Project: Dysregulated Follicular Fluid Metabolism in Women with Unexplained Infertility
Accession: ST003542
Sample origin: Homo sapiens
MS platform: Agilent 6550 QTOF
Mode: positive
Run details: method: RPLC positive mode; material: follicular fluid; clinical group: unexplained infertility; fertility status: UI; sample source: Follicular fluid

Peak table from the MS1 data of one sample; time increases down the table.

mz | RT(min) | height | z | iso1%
283.1637 | 7.95 | 1.1e4 | - | -
281.1135 | 7.95 | 1.1e4 | - | -
195.0773 | 7.95 | 8.3e3 | - | -
168.0887 | 7.95 | 8.3e3 | - | -
424.3561 | 7.95 | 8.0e3 | - | -
225.0875 | 7.95 | 6.9e3 | - | -
330.2412 | 7.95 | 6.5e3 | - | -
253.1187 | 8.00 | 2.5e4 | - | -
710.4431 | 8.00 | 1.9e4 | - | -
347.1583 | 8.00 | 1.9e4 | - | -
533.2470 | 8.00 | 1.8e4 | - | -
235.1079 | 8.00 | 1.6e4 | - | -
488.3121 | 8.00 | 1.3e4 | - | -
225.1595 | 8.00 | 1.2e4 | - | -
285.1441 | 8.00 | 9.7e3 | - | -
364.2434 | 8.00 | 9.5e3 | - | -
615.2706 | 8.00 | 9.3e3 | - | -
245.1254 | 8.00 | 7.6e3 | - | -
507.2533 | 8.04 | 1.4e4 | - | -
475.2290 | 8.04 | 1.3e4 | - | -
521.2691 | 8.04 | 1.1e4 | - | -
357.1958 | 8.04 | 1.0e4 | - | -
395.2893 | 8.04 | 7.3e3 | - | -
397.1611 | 8.04 | 7.2e3 | - | -
320.2530 | 8.08 | 1.4e4 | - | -
445.3012 | 8.08 | 1.3e4 | - | -
317.2049 | 8.08 | 1.2e4 | - | -
429.2944 | 8.08 | 1.2e4 | - | -
558.3165 | 8.08 | 1.2e4 | - | -
440.2881 | 8.08 | 1.2e4 | - | -
492.2602 | 8.08 | 1.0e4 | - | -
282.2743 | 8.08 | 9.6e3 | - | -
206.1048 | 8.08 | 9.3e3 | - | -
425.2423 | 8.08 | 8.2e3 | - | -
295.2226 | 8.08 | 7.8e3 | - | -
457.2700 | 8.13 | 2.5e4 | - | -
249.1593 | 8.13 | 2.2e4 | - | -
385.1946 | 8.13 | 1.1e4 | - | -
423.3243 | 8.13 | 1.0e4 | - | -
277.2113 | 8.13 | 1.0e4 | - | -
492.2980 | 8.13 | 1.0e4 | - | -
272.2904 | 8.13 | 8.5e3 | - | -
331.1831 | 8.17 | 2.4e4 | - | -
345.1991 | 8.17 | 2.1e4 | - | -
397.2284 | 8.17 | 2.1e4 | - | -
319.1838 | 8.17 | 1.7e4 | - | -
279.2258 | 8.17 | 1.3e4 | - | -
347.2151 | 8.17 | 1.2e4 | - | -
383.1817 | 8.17 | 1.1e4 | - | -
354.2374 | 8.17 | 1.1e4 | - | -
433.3229 | 8.17 | 1.0e4 | - | -
285.1795 | 8.17 | 8.8e3 | - | -
353.2816 | 8.17 | 8.3e3 | - | -
243.1697 | 8.17 | 7.7e3 | - | -
269.1842 | 8.17 | 7.6e3 | - | -
491.2592 | 8.21 | 2.4e4 | - | -
319.1647 | 8.21 | 2.3e4 | - | -
205.0970 | 8.21 | 1.8e4 | - | -
271.1639 | 8.21 | 1.7e4 | - | -
662.3654 | 8.21 | 1.7e4 | - | -
329.2054 | 8.21 | 1.5e4 | - | -
397.3051 | 8.21 | 1.4e4 | - | -
259.1640 | 8.21 | 1.1e4 | - | -
319.2202 | 8.21 | 1.0e4 | - | -
442.3081 | 8.21 | 9.3e3 | - | -
273.1784 | 8.21 | 8.9e3 | - | -
361.2298 | 8.21 | 8.3e3 | - | -
439.3094 | 8.21 | 7.7e3 | - | -
421.2491 | 8.21 | 7.2e3 | - | -
466.3081 | 8.25 | 2.4e4 | 1 | 31
517.2830 | 8.25 | 1.7e4 | - | -
589.3117 | 8.25 | 1.5e4 | - | -
627.2699 | 8.25 | 1.0e4 | - | -
421.2177 | 8.25 | 9.0e3 | - | -
668.3537 | 8.25 | 8.8e3 | - | -
617.3307 | 8.25 | 8.4e3 | - | -
481.2402 | 8.25 | 8.4e3 | - | -
411.2820 | 8.25 | 8.1e3 | - | -
458.2719 | 8.25 | 7.5e3 | - | -
337.1746 | 8.30 | 2.5e4 | - | -
433.2139 | 8.30 | 2.3e4 | - | -
351.1908 | 8.30 | 2.1e4 | - | -
465.2406 | 8.30 | 2.0e4 | - | -
530.2874 | 8.30 | 1.3e4 | - | -
500.2711 | 8.30 | 1.3e4 | - | -
564.3047 | 8.30 | 1.2e4 | - | -
265.1538 | 8.30 | 1.1e4 | - | -
389.2248 | 8.30 | 1.0e4 | - | -
690.3934 | 8.30 | 9.6e3 | - | -
311.1596 | 8.30 | 9.0e3 | - | -
678.3636 | 8.30 | 8.1e3 | - | -
595.3183 | 8.30 | 8.0e3 | - | -
640.3480 | 8.30 | 7.1e3 | - | -
684.3753 | 8.30 | 7.0e3 | - | -
444.2334 | 8.30 | 7.0e3 | - | -
365.2399 | 8.34 | 2.0e4 | - | -
337.2683 | 8.34 | 1.8e4 | - | -
291.1686 | 8.34 | 1.6e4 | - | -
571.3016 | 8.34 | 1.6e4 | - | -
267.1691 | 8.34 | 1.5e4 | - | -
257.1482 | 8.34 | 1.1e4 | - | -
654.3612 | 8.34 | 1.0e4 | - | -
644.3496 | 8.34 | 1.0e4 | - | -
682.3666 | 8.34 | 9.4e3 | - | -
303.1882 | 8.34 | 9.3e3 | - | -
681.3524 | 8.34 | 8.0e3 | - | -
653.3195 | 8.34 | 7.6e3 | - | -
642.3523 | 8.34 | 7.2e3 | - | -
752.4106 | 8.38 | 1.7e4 | - | -
547.2821 | 8.38 | 1.5e4 | - | -
383.2133 | 8.38 | 1.4e4 | - | -
357.1654 | 8.38 | 1.4e4 | - | -
656.3672 | 8.38 | 1.4e4 | - | -
690.3626 | 8.38 | 1.3e4 | - | -
389.1923 | 8.38 | 1.2e4 | - | -
323.1940 | 8.38 | 1.1e4 | - | -
628.3398 | 8.38 | 9.4e3 | - | -
225.0872 | 8.38 | 8.1e3 | - | -
572.3140 | 8.38 | 7.7e3 | - | -
339.1902 | 8.42 | 2.4e4 | - | -
541.2910 | 8.42 | 2.3e4 | - | -
463.2304 | 8.42 | 2.3e4 | - | -
197.0928 | 8.42 | 2.1e4 | - | -
381.2342 | 8.42 | 2.0e4 | - | -
293.1488 | 8.42 | 1.8e4 | - | -
580.3368 | 8.42 | 1.8e4 | - | -
353.2049 | 8.42 | 1.8e4 | - | -
629.2865 | 8.42 | 1.8e4 | - | -
435.2326 | 8.42 | 1.8e4 | - | -
445.2161 | 8.42 | 1.7e4 | - | -
403.2079 | 8.42 | 1.7e4 | - | -
279.1679 | 8.42 | 1.6e4 | - | -
495.2554 | 8.42 | 1.6e4 | - | -
479.2511 | 8.42 | 1.5e4 | - | -
445.2501 | 8.42 | 1.5e4 | - | -
377.2232 | 8.42 | 1.3e4 | - | -
297.1444 | 8.42 | 1.3e4 | - | -
738.3956 | 8.42 | 1.2e4 | - | -
325.1743 | 8.42 | 1.1e4 | - | -
247.1432 | 8.42 | 1.0e4 | - | -
219.1126 | 8.42 | 1.0e4 | - | -
487.2582 | 8.42 | 9.3e3 | - | -
261.1244 | 8.42 | 9.3e3 | - | -
281.1839 | 8.42 | 8.5e3 | - | -
476.3050 | 8.42 | 8.5e3 | - | -
333.1792 | 8.42 | 8.4e3 | - | -
702.2191 | 8.42 | 8.0e3 | - | -
425.2256 | 8.42 | 6.6e3 | - | -
321.1791 | 8.46 | 2.5e4 | - | -
377.1705 | 8.46 | 2.0e4 | - | -
273.2195 | 8.46 | 1.8e4 | - | -
572.4282 | 8.46 | 1.6e4 | - | -
666.3730 | 8.46 | 1.6e4 | - | -
643.3225 | 8.46 | 1.5e4 | - | -
724.3820 | 8.46 | 1.5e4 | - | -
321.1443 | 8.46 | 1.3e4 | - | -
353.1696 | 8.46 | 1.3e4 | - | -
477.2428 | 8.46 | 1.3e4 | - | -
261.1593 | 8.46 | 1.3e4 | - | -
275.1388 | 8.46 | 1.2e4 | - | -
381.1649 | 8.46 | 1.2e4 | - | -
710.3635 | 8.46 | 1.2e4 | - | -
233.1284 | 8.46 | 1.2e4 | - | -
345.1430 | 8.46 | 1.0e4 | - | -
588.3630 | 8.46 | 8.9e3 | - | -
432.2278 | 8.46 | 8.6e3 | - | -
564.3482 | 8.50 | 2.1e4 | 1 | 33
345.1798 | 8.50 | 2.0e4 | - | -
385.2697 | 8.50 | 1.0e4 | - | -
585.3129 | 8.50 | 8.7e3 | - | -
576.3994 | 8.50 | 8.1e3 | - | -
532.3741 | 8.50 | 8.1e3 | - | -
637.3141 | 8.50 | 7.6e3 | - | -
997.6110 | 8.50 | 6.3e3 | - | -
699.1540 | 8.50 | 6.0e3 | - | -
409.2293 | 8.55 | 2.4e4 | - | -
639.3289 | 8.55 | 1.9e4 | 1 | 43
279.6429 | 8.55 | 1.3e4 | - | -
583.3020 | 8.55 | 8.9e3 | - | -
616.4535 | 8.55 | 8.8e3 | - | -
531.2820 | 8.55 | 8.5e3 | - | -
561.2973 | 8.55 | 8.3e3 | - | -
614.3007 | 8.55 | 7.5e3 | - | -
453.2190 | 8.55 | 6.9e3 | - | -
709.3311 | 8.59 | 1.9e4 | - | -
304.2949 | 8.59 | 1.5e4 | - | -
629.3409 | 8.59 | 1.1e4 | - | -
590.3168 | 8.59 | 9.8e3 | - | -
526.3854 | 8.59 | 8.7e3 | - | -
539.8076 | 8.59 | 7.6e3 | - | -
655.3260 | 8.59 | 5.4e3 | - | -
799.4695 | 8.59 | 5.0e3 | - | -
989.6423 | 8.64 | 1.8e4 | 1 | 53
469.2510 | 8.64 | 1.1e4 | - | -
657.3429 | 8.64 | 1.0e4 | - | -
508.3302 | 8.64 | 9.8e3 | - | -
527.8078 | 8.64 | 8.7e3 | - | -
786.9689 | 8.64 | 7.1e3 | 2 | 91
660.4772 | 8.64 | 4.9e3 | - | -
227.1967 | 8.64 | 4.4e3 | - | -
680.2868 | 8.69 | 1.0e4 | 1 | 48
903.4021 | 8.69 | 7.3e3 | - | -
977.6448 | 8.69 | 7.0e3 | - | -
512.4074 | 8.69 | 6.4e3 | - | -
448.3355 | 8.69 | 5.3e3 | - | -
727.3213 | 8.69 | 4.6e3 | - | -
124.9975 | 8.69 | 4.5e3 | - | -
748.4344 | 8.75 | 2.5e4 | 1 | 34
356.3464 | 8.75 | 1.4e4 | - | -
570.4121 | 8.75 | 1.0e4 | - | -
256.2595 | 8.75 | 8.7e3 | - | -
774.9692 | 8.75 | 7.7e3 | - | -
696.3854 | 8.80 | 2.5e4 | 1 | 39
674.4010 | 8.80 | 1.9e4 | 1 | 39
664.4513 | 8.80 | 6.8e3 | 1 | 40
556.4332 | 8.80 | 6.2e3 | - | -
797.3824 | 8.80 | 5.3e3 | - | -
296.6637 | 8.80 | 4.9e3 | - | -
421.3075 | 8.80 | 4.0e3 | - | -
267.6430 | 8.84 | 1.1e4 | - | -
614.4383 | 8.84 | 9.1e3 | - | -
701.3444 | 8.84 | 6.1e3 | - | -
671.3526 | 8.84 | 2.8e3 | - | -
723.3463 | 8.92 | 1.8e4 | - | -
590.4171 | 8.92 | 1.4e4 | 1 | 38
269.2216 | 8.92 | 6.4e3 | - | -
526.4218 | 8.92 | 6.1e3 | - | -
600.4577 | 8.92 | 5.1e3 | - | -
669.3394 | 8.92 | 5.1e3 | - | -
708.4763 | 8.92 | 5.0e3 | - | -
927.4010 | 8.92 | 3.6e3 | - | -
595.3721 | 8.92 | 3.2e3 | - | -
464.2069 | 8.92 | 2.8e3 | - | -
634.4428 | 8.96 | 1.7e4 | 1 | 37
658.4646 | 8.96 | 7.2e3 | - | -
297.1649 | 8.96 | 3.8e3 | - | -
905.4170 | 9.01 | 4.8e3 | - | -
644.4842 | 9.01 | 3.4e3 | - | -
605.3219 | 9.07 | 2.0e4 | - | -
541.2723 | 9.07 | 1.7e4 | - | -
467.2353 | 9.07 | 1.6e4 | 1 | 31
495.2317 | 9.07 | 1.5e4 | - | -
762.9697 | 9.07 | 1.4e4 | 1 | 37
419.2739 | 9.07 | 4.6e3 | - | -
702.4915 | 9.07 | 4.5e3 | - | -
435.2115 | 9.11 | 1.4e4 | - | -
573.2977 | 9.11 | 1.1e4 | 1 | 42
282.2742 | 9.11 | 9.6e3 | - | -
375.1898 | 9.11 | 8.5e3 | - | -
570.4472 | 9.11 | 6.3e3 | - | -
438.2897 | 9.11 | 5.4e3 | - | -
477.2212 | 9.11 | 5.3e3 | - | -
403.1856 | 9.11 | 5.1e3 | - | -
975.6636 | 9.18 | 2.3e4 | 1 | 50
534.2919 | 9.18 | 1.6e4 | - | -
760.4364 | 9.18 | 1.5e4 | 1 | 50
559.2855 | 9.18 | 1.0e4 | - | -
809.3830 | 9.18 | 1.0e4 | - | -
439.2400 | 9.18 | 8.6e3 | - | -
407.2154 | 9.18 | 8.6e3 | - | -
336.3205 | 9.18 | 6.7e3 | - | -
688.3147 | 9.18 | 4.2e3 | - | -
678.4678 | 9.22 | 2.1e4 | 1 | 37
499.2610 | 9.22 | 1.4e4 | - | -
240.2646 | 9.22 | 1.2e4 | - | -
313.2684 | 9.22 | 1.2e4 | - | -
449.2252 | 9.22 | 1.1e4 | - | -
399.1921 | 9.22 | 1.1e4 | - | -
775.9758 | 9.22 | 8.3e3 | 2 | 138
389.2050 | 9.22 | 8.0e3 | - | -
446.2416 | 9.22 | 7.0e3 | - | -
133.0985 | 9.22 | 6.4e3 | - | -
283.2714 | 9.22 | 6.1e3 | - | -
347.1945 | 9.22 | 5.4e3 | - | -
385.1741 | 9.22 | 4.8e3 | - | -
666.4093 | 9.26 | 2.5e4 | 1 | 35
445.2312 | 9.26 | 2.4e4 | - | -
528.3167 | 9.26 | 1.9e4 | 2 | 33
713.3423 | 9.26 | 1.7e4 | 1 | 48
352.3152 | 9.26 | 1.2e4 | - | -
413.2078 | 9.26 | 1.1e4 | - | -
629.3232 | 9.26 | 9.8e3 | - | -
491.2393 | 9.26 | 6.5e3 | - | -
614.4726 | 9.26 | 5.9e3 | - | -
399.3192 | 9.31 | 2.0e4 | - | -
766.5189 | 9.31 | 1.8e4 | 1 | 42
801.3949 | 9.31 | 1.7e4 | 1 | 44
385.2102 | 9.31 | 1.2e4 | - | -
371.1959 | 9.31 | 1.0e4 | - | -
353.2606 | 9.31 | 9.9e3 | - | -
587.3122 | 9.31 | 9.7e3 | - | -
417.2015 | 9.31 | 9.0e3 | - | -
897.4347 | 9.31 | 8.9e3 | - | -
358.2214 | 9.31 | 7.9e3 | - | -
437.2624 | 9.31 | 7.6e3 | - | -
357.1800 | 9.31 | 7.4e3 | - | -
329.2432 | 9.31 | 6.7e3 | - | -
769.3937 | 9.31 | 6.7e3 | - | -
431.2725 | 9.31 | 6.6e3 | - | -
451.2372 | 9.31 | 5.4e3 | - | -
463.2411 | 9.35 | 2.5e4 | 1 | 32
641.3240 | 9.35 | 2.3e4 | - | -
664.3958 | 9.35 | 2.1e4 | 1 | 48
403.2203 | 9.35 | 1.8e4 | 1 | 32
555.2872 | 9.35 | 1.7e4 | 1 | 35
612.3472 | 9.35 | 1.7e4 | - | -
417.2346 | 9.35 | 1.5e4 | - | -
645.3487 | 9.35 | 1.5e4 | - | -
537.2774 | 9.35 | 1.3e4 | - | -
601.3270 | 9.35 | 1.0e4 | - | -
449.2596 | 9.35 | 1.0e4 | - | -
794.4272 | 9.35 | 1.0e4 | 1 | 57
643.3368 | 9.35 | 1.0e4 | - | -
533.2827 | 9.35 | 9.8e3 | - | -
169.0982 | 9.35 | 9.6e3 | - | -
489.2219 | 9.35 | 9.1e3 | - | -
421.2256 | 9.35 | 8.2e3 | - | -
441.2369 | 9.35 | 7.0e3 | - | -
267.1332 | 9.35 | 6.8e3 | - | -
698.3797 | 9.35 | 6.7e3 | - | -
591.3104 | 9.35 | 6.7e3 | - | -
213.1235 | 9.35 | 6.3e3 | - | -
405.2281 | 9.35 | 6.1e3 | - | -
788.4641 | 9.35 | 6.0e3 | - | -
483.2559 | 9.35 | 5.7e3 | - | -
585.2981 | 9.35 | 5.4e3 | - | -
549.2791 | 9.40 | 2.4e4 | 1 | 42
507.2665 | 9.40 | 2.4e4 | 1 | 33
581.3015 | 9.40 | 2.3e4 | 1 | 37
286.1393 | 9.40 | 2.1e4 | - | -
599.3125 | 9.40 | 2.0e4 | - | -
495.2630 | 9.40 | 2.0e4 | - | -
503.2374 | 9.40 | 1.9e4 | 1 | 35
613.3312 | 9.40 | 1.9e4 | - | -
673.3499 | 9.40 | 1.9e4 | 1 | 41
595.2831 | 9.40 | 1.9e4 | 1 | 42
475.2422 | 9.40 | 1.9e4 | 1 | 34
400.0710 | 9.40 | 1.8e4 | - | -
415.2093 | 9.40 | 1.7e4 | - | -
517.2518 | 9.40 | 1.7e4 | - | -
155.0827 | 9.40 | 1.7e4 | - | -
152.0610 | 9.40 | 1.5e4 | - | -
435.2405 | 9.40 | 1.4e4 | - | -
541.3095 | 9.40 | 1.4e4 | - | -
489.2576 | 9.40 | 1.4e4 | - | -
539.2940 | 9.40 | 1.3e4 | - | -
457.2316 | 9.40 | 1.3e4 | - | -
179.0821 | 9.40 | 1.3e4 | - | -
617.3059 | 9.40 | 1.2e4 | - | -
595.3154 | 9.40 | 1.2e4 | - | -
853.4697 | 9.40 | 1.1e4 | 1 | 49
443.2167 | 9.40 | 1.1e4 | - | -
427.2166 | 9.40 | 1.1e4 | - | -
167.0823 | 9.40 | 1.1e4 | - | -
447.2451 | 9.40 | 1.0e4 | - | -
532.3347 | 9.40 | 1.0e4 | - | -
327.1533 | 9.40 | 1.0e4 | - | -
197.0928 | 9.40 | 1.0e4 | - | -
195.1136 | 9.40 | 9.9e3 | - | -
439.2308 | 9.40 | 9.6e3 | - | -
193.0975 | 9.40 | 9.5e3 | - | -
467.2697 | 9.40 | 9.2e3 | - | -
551.2909 | 9.40 | 9.1e3 | - | -
491.2695 | 9.40 | 8.9e3 | - | -
553.3075 | 9.40 | 8.7e3 | - | -
223.1078 | 9.40 | 8.2e3 | - | -
433.2303 | 9.40 | 8.1e3 | - | -
733.3522 | 9.40 | 7.9e3 | - | -
332.3258 | 9.40 | 7.7e3 | - | -
411.2228 | 9.40 | 7.7e3 | - | -
207.1134 | 9.40 | 7.0e3 | - | -
493.2519 | 9.40 | 7.0e3 | - | -
425.2055 | 9.40 | 6.9e3 | - | -
657.3711 | 9.40 | 6.8e3 | - | -
493.2854 | 9.40 | 6.6e3 | - | -
660.3382 | 9.40 | 6.6e3 | - | -
481.2832 | 9.40 | 6.4e3 | - | -
209.0929 | 9.40 | 6.3e3 | - | -
401.2080 | 9.40 | 6.3e3 | - | -
271.1319 | 9.40 | 5.4e3 | - | -
921.5109 | 9.44 | 2.2e4 | - | -
756.4253 | 9.44 | 2.1e4 | 1 | 56
499.2467 | 9.44 | 2.0e4 | 1 | 32
860.4877 | 9.44 | 2.0e4 | 1 | 46
460.2623 | 9.44 | 1.9e4 | - | -
563.2945 | 9.44 | 1.8e4 | 1 | 44
619.3226 | 9.44 | 1.7e4 | - | -
909.4354 | 9.44 | 1.6e4 | - | -
503.2706 | 9.44 | 1.6e4 | - | -
153.0675 | 9.44 | 1.6e4 | - | -
471.2476 | 9.44 | 1.6e4 | - | -
241.1185 | 9.44 | 1.4e4 | - | -
559.2962 | 9.44 | 1.3e4 | 1 | 57
549.3085 | 9.44 | 1.3e4 | - | -
178.0745 | 9.44 | 1.3e4 | - | -
453.2378 | 9.44 | 1.2e4 | - | -
379.2954 | 9.44 | 1.1e4 | - | -
615.3513 | 9.44 | 1.1e4 | - | -
700.4001 | 9.44 | 1.1e4 | - | -
413.2996 | 9.44 | 1.1e4 | - | -
